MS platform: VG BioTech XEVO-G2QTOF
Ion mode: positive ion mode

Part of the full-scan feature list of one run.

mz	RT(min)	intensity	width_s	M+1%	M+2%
169.977	6.93	1.6e2	6	-	-
228.195	6.95	2.7e2	10	-	-
130.008	6.95	2.4e2	12	-	-
266.157	6.95	2.0e2	8	-	-
147.932	6.95	1.7e2	5	-	-
530.315	6.96	2.8e2	10	-	-
263.143	6.96	1.9e2	6	-	-
127.038	6.96	1.6e2	5	-	-
188.958	6.96	1.5e2	12	-	-
269.229	6.96	1.5e2	10	-	-
504.300	6.98	4.3e2	3	-	-
483.232	6.98	2.8e2	7	-	-
497.278	6.98	2.6e2	3	-	-
676.280	6.98	2.3e2	4	-	-
290.600	6.98	1.5e2	4	-	-
465.225	6.98	6.9e2	2	32	-
675.267	6.98	5.2e2	4	-	-
163.039	6.98	1.8e2	3	-	-
437.272	6.99	2.8e2	3	-	-
111.521	6.99	2.3e2	9	-	-
142.124	6.99	1.3e2	4	-	-
183.138	6.99	1.3e2	10	-	-
429.202	7.00	2.3e2	4	-	-
139.984	7.00	1.5e2	2	-	-
465.231	7.00	3.8e2	2	-	-
158.157	7.00	1.8e2	2	-	-
677.271	7.00	1.4e2	3	-	-
425.307	7.00	1.3e2	5	-	-
156.988	7.00	1.2e2	4	-	-
283.174	7.01	3.3e2	3	-	-
974.561	7.01	1.9e2	3	-	-
171.148	7.01	1.8e2	2	-	-
293.202	7.01	1.4e2	3	-	-
453.266	7.02	6.3e2	5	-	-
509.230	7.02	5.7e2	5	43	-
437.262	7.02	4.1e2	4	-	-
514.325	7.02	1.7e2	4	-	-
268.177	7.02	3.7e2	5	-	-
509.242	7.02	3.3e2	7	-	-
517.333	7.02	2.8e2	4	-	-
